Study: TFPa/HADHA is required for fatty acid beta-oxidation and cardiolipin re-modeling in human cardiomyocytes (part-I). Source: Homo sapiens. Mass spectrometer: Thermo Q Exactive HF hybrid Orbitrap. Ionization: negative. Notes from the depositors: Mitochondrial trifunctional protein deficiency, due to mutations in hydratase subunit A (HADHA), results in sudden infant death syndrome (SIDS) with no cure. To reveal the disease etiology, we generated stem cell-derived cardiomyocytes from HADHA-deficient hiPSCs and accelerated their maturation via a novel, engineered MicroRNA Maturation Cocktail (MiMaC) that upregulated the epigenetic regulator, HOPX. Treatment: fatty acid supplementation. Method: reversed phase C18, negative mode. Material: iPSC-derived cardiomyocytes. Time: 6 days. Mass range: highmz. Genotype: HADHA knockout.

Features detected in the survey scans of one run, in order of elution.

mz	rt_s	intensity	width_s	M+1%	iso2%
1726.683	284	2.1e4	3	180	-
1525.625	284	2.0e4	3	-	-
1860.356	284	1.8e4	3	-	-
1692.189	284	1.8e4	1	133	-
1615.077	284	1.8e4	4	-	-
1929.860	284	1.7e4	3	107	106
1901.833	284	1.7e4	2	138	-
1479.116	284	1.1e5	3	90	57
1564.061	284	1.0e5	3	98	-
1487.120	284	7.5e4	2	164	-
1462.585	284	5.7e4	2	175	-
1428.047	284	5.6e4	2	76	42
1892.838	284	5.5e4	3	115	-
1540.557	284	5.0e4	3	66	25
1526.615	284	3.9e4	3	157	-
1455.077	284	3.9e4	2	-	-
1917.358	284	3.4e4	3	-	-
1502.592	284	3.3e4	2	51	-
1916.859	284	3.3e4	3	-	-
1387.421	284	3.1e4	3	84	-
1881.872	284	3.0e4	3	60	-
1373.914	284	3.0e4	2	-	-
1482.105	284	3.0e4	1	-	-
1503.079	284	2.9e4	3	-	-
1851.874	284	2.7e4	2	151	-
1857.358	284	2.7e4	2	94	110
1450.072	284	2.5e4	3	-	-
1740.692	284	2.3e4	2	-	-
1535.113	284	2.0e4	3	-	-
1490.583	284	1.9e4	2	-	-
1909.366	284	1.8e4	2	-	-
1889.837	284	1.8e4	1	-	-
1896.361	284	1.8e4	3	-	-
1539.099	284	4.8e4	2	-	-
1516.058	284	4.4e4	2	61	-
1499.604	284	3.6e4	2	113	-
1511.115	284	3.2e4	2	90	98
1826.874	284	2.7e4	3	187	-
1352.433	284	2.1e4	2	63	-
1944.348	284	2.1e4	4	78	-
1857.859	284	2.0e4	3	129	-
1814.865	284	1.9e4	3	245	-
1538.567	284	1.8e4	3	127	-
1505.091	284	3.3e4	3	-	-
1486.612	284	2.3e4	3	-	-
1890.371	284	2.0e4	2	137	-
1579.077	285	2.2e4	1	-	-
1876.399	285	1.7e4	1	-	-
1551.082	285	3.5e4	7	94	-
1918.355	285	3.1e4	3	-	-
1564.587	285	3.0e4	3	-	-
1917.859	285	3.0e4	3	-	-
1929.358	285	2.0e4	3	122	96
1514.029	285	7.2e4	3	84	-
1622.048	285	7.1e4	5	102	-
1489.594	285	4.7e4	3	-	-
1610.101	285	4.3e4	3	114	-
1543.143	285	3.7e4	1	-	-
1451.840	285	3.5e4	2	41	-
1418.023	285	3.4e4	3	-	-
1692.037	285	3.2e4	3	112	-
1903.863	285	3.1e4	2	-	-
1553.575	285	3.0e4	3	131	-
1353.002	285	2.7e4	3	103	-
1907.355	285	2.5e4	3	-	-
1510.615	285	2.3e4	2	135	-
1402.047	285	2.0e4	2	-	-
1585.086	285	1.9e4	2	71	-
1403.023	285	1.9e4	3	61	-
1452.341	285	1.9e4	2	-	-
1915.873	285	1.8e4	2	-	-
1716.035	285	1.7e4	2	106	97
1666.115	285	2.7e4	3	-	-
1582.112	285	1.9e4	2	92	-
1415.828	285	2.1e4	3	70	-
1565.579	285	2.0e4	3	-	-
1965.332	285	2.0e4	4	117	101
1482.076	286	7.2e4	2	86	42
1648.065	286	4.7e4	2	90	-
1379.012	286	3.3e4	4	-	-
1330.766	286	2.7e4	3	110	-
1667.116	286	2.7e4	3	-	-
1505.127	286	2.1e4	2	-	-
1580.084	286	2.0e4	3	54	-
1520.159	286	2.3e4	2	50	-
1580.097	286	2.0e4	2	-	-
1625.101	286	2.0e4	2	-	-
1650.080	286	4.5e4	3	-	-
1593.092	287	1.2e5	2	-	-
1380.001	287	3.6e4	12	-	-
1579.103	287	2.3e4	3	-	-
1575.098	287	1.8e4	1	-	-
1616.151	287	4.8e4	3	96	47
1564.057	287	4.6e4	2	-	-
1663.132	287	2.3e4	2	96	62
1498.078	287	7.8e4	4	87	69
1591.078	287	7.4e4	7	-	-
1723.096	287	6.9e4	2	91	-
1405.028	287	4.8e4	3	85	49
1991.344	287	3.4e4	2	104	84
1341.803	287	2.5e4	2	78	34
1607.098	287	2.4e4	2	-	-
1557.137	287	2.4e4	5	-	-
1719.143	287	2.3e4	2	103	56
1510.102	287	1.0e5	3	36	-
1526.096	287	6.2e4	2	40	-
1675.095	287	5.9e4	2	96	93
1604.117	287	5.1e4	3	-	-
1729.139	287	4.7e4	2	44	-
1824.135	287	3.5e4	2	104	62
1577.075	287	3.3e4	2	-	-
1769.099	287	2.9e4	2	91	70
1673.068	287	2.7e4	3	117	-
1601.056	287	2.0e4	1	-	-
1488.032	287	2.0e4	4	52	-
1588.050	287	1.8e4	2	-	-
1687.102	288	6.0e4	2	116	77
1699.086	288	2.7e4	2	94	-
1798.119	288	1.2e5	2	105	64
1561.054	288	3.1e4	2	-	-
1783.119	288	2.3e4	2	107	-
1651.083	288	7.3e4	2	102	-
1653.112	288	5.7e4	2	-	-
1487.029	288	2.3e4	3	-	-
1629.091	288	2.0e4	2	59	-
1494.051	288	1.2e5	3	89	-
1569.089	288	1.2e5	4	-	-
1635.080	288	1.1e5	2	77	52
1726.119	288	7.6e4	2	157	-
1562.049	288	7.6e4	2	78	-
1534.041	288	6.6e4	2	93	72
1631.047	288	6.5e4	2	110	57
1262.810	288	5.0e4	3	-	-
1605.120	288	4.3e4	3	71	-
1658.067	288	3.8e4	2	73	-
1576.075	288	3.8e4	2	-	-
1599.148	288	3.0e4	2	-	-
1661.099	288	1.8e4	2	83	-
1754.145	288	2.3e4	3	-	-
1484.006	288	1.9e4	2	119	82
1552.081	288	1.9e4	4	-	-
1751.129	289	8.2e4	2	111	60
1737.118	289	2.5e4	2	97	49
1695.143	289	1.2e5	3	108	64
1455.048	289	8.5e4	4	-	-
1640.109	289	7.3e4	3	96	-
1584.042	289	3.5e4	2	109	64
1617.083	289	2.2e4	4	-	-
1548.079	289	6.8e4	4	86	63
1654.125	289	6.8e4	7	94	-
1442.000	289	4.9e4	3	94	-
1425.081	289	2.7e4	2	78	24
1468.016	290	3.7e4	3	86	44
1690.124	290	1.0e5	4	104	58
1456.048	290	5.1e4	5	53	-
1601.095	290	4.5e4	2	56	-
1495.144	290	4.0e4	4	98	-
1394.982	290	2.4e4	3	87	36
1781.129	290	2.1e4	4	-	-
1477.025	290	2.0e4	4	-	-
1227.748	290	1.9e4	2	60	69
1598.101	290	9.8e4	2	93	-
1628.138	290	2.9e4	3	-	-
1622.389	290	2.6e4	3	-	-
1531.145	290	4.9e4	2	108	56
1943.896	290	4.9e4	3	167	-
1968.890	290	3.0e4	2	-	-
1918.391	290	1.7e4	3	-	-
1623.393	290	2.6e4	3	52	-
1628.152	291	2.2e4	2	-	-
1919.387	291	3.0e4	4	-	-
1497.153	291	2.4e4	4	-	-
1566.614	291	1.8e4	3	-	-
1943.401	291	2.2e4	3	-	-
1981.897	291	1.1e5	3	206	-
1944.392	291	7.5e4	3	-	-
1969.389	291	6.2e4	3	148	-
1621.881	291	3.0e4	3	95	-
1553.627	291	2.0e4	3	51	-
1591.622	291	3.2e4	2	81	-
1956.890	292	8.7e4	3	205	-
1931.887	292	4.4e4	4	-	-
1994.905	292	2.8e4	2	194	-
1622.340	292	1.8e4	3	124	-
1945.391	292	7.5e4	4	-	-
1918.894	292	2.3e4	3	135	-
1567.117	292	2.0e4	2	-	-
1970.397	292	1.0e5	3	89	-
1996.408	292	7.5e4	3	-	-
1932.384	292	7.0e4	3	120	-
1920.385	292	3.1e4	5	-	-
1970.899	292	1.2e5	3	-	-
1628.100	292	1.8e4	1	89	-
1642.115	293	9.8e4	9	-	-
1995.908	293	7.4e4	2	75	-
1644.122	293	5.7e4	8	-	-
1592.100	293	4.6e4	4	-	-
1587.087	293	4.2e4	1	67	27
1543.155	293	3.3e4	4	-	-
1526.115	293	3.2e4	3	52	-
1945.895	293	8.4e4	3	-	-
1540.142	293	5.9e4	2	79	30
1521.071	293	5.2e4	4	-	-
1653.112	293	3.5e4	2	-	-
1730.153	293	3.5e4	2	-	-
1717.141	293	2.9e4	2	57	-
1490.125	293	1.8e4	2	-	-
1545.085	293	5.9e4	3	-	-
1678.126	293	4.4e4	3	73	-
1703.130	293	3.5e4	2	-	-
1731.157	293	3.2e4	2	69	-
1716.140	293	3.0e4	2	-	-
1532.082	293	2.3e4	4	39	-
1491.128	293	2.0e4	2	36	-
1470.054	293	1.8e4	2	-	-
1446.072	293	1.1e5	4	89	48
1671.142	293	1.0e5	2	110	63
1971.905	293	7.0e4	4	48	16
1680.137	293	6.3e4	3	96	58
1618.100	293	6.3e4	6	-	-
1666.125	293	5.2e4	2	89	103
1997.416	293	3.0e4	4	31	-
1997.917	293	1.8e4	3	-	-
1603.114	294	3.2e4	3	-	-
1616.097	294	2.8e4	3	106	-
1660.152	294	1.1e5	2	100	49
1946.396	294	8.1e4	4	95	-
1707.159	294	7.4e4	2	53	23
1972.407	294	6.1e4	3	33	-
1984.912	294	5.5e4	5	53	12
1693.144	294	4.8e4	2	60	-
1630.121	294	4.3e4	2	77	47
1516.146	294	3.2e4	2	103	40
1946.901	294	9.1e4	3	60	-
1985.416	294	4.0e4	2	42	-
1629.149	294	3.4e4	2	-	-
1908.386	294	2.2e4	4	-	-
1959.405	295	9.7e4	3	96	42
1959.909	295	1.1e5	3	54	-
1643.118	295	8.9e4	8	-	-
1920.891	295	4.1e4	6	-	-
1431.042	295	3.6e4	3	60	30
1553.144	295	2.6e4	7	-	-
1282.010	295	2.5e4	2	97	-
1448.059	295	2.3e4	4	-	-
1933.897	296	1.3e5	4	243	-
1921.389	296	8.9e4	3	115	-
1575.385	296	4.8e4	3	51	-
1501.108	296	4.1e4	1	80	-
1573.893	296	3.8e4	3	135	-
1429.022	296	2.4e4	5	75	-
1732.123	296	2.2e4	2	-	-
1895.879	296	2.1e4	3	261	-
1530.610	296	4.5e4	3	58	-
1555.619	296	2.1e4	2	59	-
1533.161	297	9.7e4	3	87	48
1889.909	297	4.0e4	2	-	-
1519.152	297	2.4e4	3	-	-
1733.127	297	2.3e4	4	-	-
1912.894	297	1.9e4	2	-	-
1912.399	297	4.0e4	3	-	-
1546.339	297	1.8e4	2	-	-
1285.029	297	1.1e5	2	63	34
1552.088	297	5.6e4	1	53	-
1889.400	297	3.4e4	3	60	-
1778.717	298	2.1e4	1	223	-
1568.088	298	1.4e5	3	87	-
1922.900	298	1.4e5	2	49	12
1922.397	298	1.3e5	2	88	35
1589.095	298	7.3e4	2	107	50
1399.939	298	3.7e4	2	129	-
1450.028	298	2.1e4	3	-	-
1299.780	298	3.9e4	3	74	36
1247.800	298	2.9e4	4	66	-
1682.155	299	3.8e4	3	96	48
1500.300	299	3.1e4	2	94	-
1668.145	299	2.5e4	3	112	-
1937.405	299	2.3e4	4	-	-
1563.075	299	4.2e4	1	85	-
1413.448	299	2.9e4	3	87	-
1499.848	299	2.4e4	2	-	-
1623.140	300	1.2e5	4	-	-
1948.914	300	9.9e4	2	56	18
1948.415	300	8.8e4	2	85	30
1424.025	300	5.7e4	3	93	40
1676.187	300	4.1e4	3	122	75
1475.036	300	3.9e4	3	37	34
1482.070	300	3.6e4	8	53	-
1457.053	300	2.3e4	3	134	77
1451.033	300	2.2e4	3	-	-
1454.035	300	1.8e4	2	-	-
1396.072	300	1.8e4	2	89	-
1709.177	300	6.9e4	3	61	25
1616.110	300	6.1e4	3	-	-
1362.937	300	3.4e4	3	89	68
1662.171	300	2.4e4	2	67	-
1960.410	300	2.0e4	2	249	-
1694.157	300	4.9e4	3	113	65
1519.085	300	4.5e4	3	-	-
1708.175	300	6.3e4	3	-	-
1563.154	301	3.8e4	2	58	-
1538.046	301	2.4e4	2	-	-
1559.125	301	1.1e5	3	-	-
1258.030	302	1.3e5	2	80	30
1565.098	302	8.8e4	5	101	65
1485.076	302	8.4e4	3	-	-
1284.045	302	8.4e4	2	86	48
1617.095	302	5.7e4	4	56	-
1466.044	302	5.0e4	5	48	-
1454.019	302	4.0e4	5	105	52
1547.865	302	2.2e4	2	-	-
1548.337	302	2.0e4	3	-	-
1484.068	302	9.6e4	3	-	-
1273.020	302	8.7e4	3	90	-
1253.815	302	6.9e4	2	82	31
1439.012	302	6.0e4	4	76	-
1616.086	302	4.3e4	4	-	-
1486.076	302	3.6e4	4	-	-
1592.102	302	3.8e4	3	88	-
1576.050	303	9.8e4	3	130	-
1412.065	303	1.7e4	2	-	-
1275.026	303	3.3e4	3	-	-
1283.831	303	2.0e4	2	72	31
1430.023	303	1.3e5	2	79	44
1502.015	303	1.1e5	2	87	-
1536.056	303	1.1e5	3	90	-
1528.047	303	5.0e4	3	-	-
1535.033	303	4.6e4	2	-	-
1602.064	303	3.0e4	2	136	-
1456.076	303	3.0e4	1	94	-
1527.049	303	2.8e4	2	-	-
1493.074	303	2.6e4	6	-	-
1441.018	303	2.4e4	4	-	-
1411.062	303	2.0e4	2	-	-
1412.999	303	1.9e4	2	-	-
1654.106	303	1.8e4	3	124	-
1223.004	303	1.8e4	3	-	-
1494.027	304	3.9e4	3	105	-
1527.030	304	3.0e4	2	-	-
1511.099	304	4.6e4	3	-	-
1487.025	304	1.8e4	2	-	-
1433.029	304	1.8e4	2	-	-
1538.064	304	1.2e5	3	-	-
1656.127	304	3.5e4	6	82	-
1564.069	304	3.3e4	3	-	-
1569.118	304	6.2e4	6	-	-
1593.151	305	4.1e4	2	-	-
1460.074	305	3.1e4	2	81	-
1502.105	305	2.6e4	2	-	-
1659.154	305	2.2e4	3	-	-
1668.139	305	2.0e4	5	96	-
1939.410	305	1.9e4	3	-	-
1690.168	305	4.3e4	3	102	69
1578.114	305	8.7e4	2	-	-
1676.151	305	5.5e4	3	85	58
1588.156	306	1.4e5	3	69	-
1603.130	306	1.0e5	5	-	-
1694.160	306	7.0e4	4	92	-
1708.177	306	5.2e4	3	103	67
1658.146	306	3.3e4	5	-	-
1939.910	306	3.2e4	1	39	25
1305.803	306	3.0e4	4	76	-
1681.146	306	2.2e4	4	99	-
1652.189	306	1.2e5	7	92	-
1488.046	306	8.7e4	4	-	-
1560.630	306	3.9e4	2	64	21
1569.636	306	3.6e4	3	78	18
1942.912	306	2.5e4	2	170	-
1663.133	306	1.8e4	3	-	-
1630.148	306	8.0e4	6	-	-
1328.051	306	1.9e4	3	-	-
1574.642	306	1.8e4	2	-	-
1604.122	306	1.2e5	6	-	-
1538.090	306	1.2e5	3	-	-
1456.045	306	9.5e4	3	95	50
1519.093	306	4.0e4	3	-	-
1582.643	306	3.1e4	3	45	-
1680.136	306	2.5e4	4	-	-
1529.125	306	2.4e4	2	-	-
1711.167	306	2.1e4	6	-	-
1978.929	306	1.8e4	3	78	-
1486.084	307	1.1e5	3	78	-
1322.061	307	5.5e4	3	80	42
1353.926	307	3.6e4	3	92	-
1573.639	307	2.7e4	3	-	-
1607.129	307	1.3e5	5	-	-
1296.045	307	6.1e4	3	76	33
1617.172	307	5.3e4	3	-	-
1518.087	307	5.0e4	3	-	-
1644.113	307	3.2e4	4	96	-
1442.109	307	3.1e4	2	81	49
1520.099	307	2.9e4	3	-	-
1460.103	307	2.7e4	3	-	-
1894.291	307	2.5e4	3	120	64
1586.645	307	2.3e4	2	41	-
1441.015	307	2.2e4	3	72	40
1502.146	307	2.1e4	2	71	-
1431.050	307	1.8e4	2	-	-
1562.082	308	5.2e4	7	-	-
1543.100	308	3.0e4	4	137	93
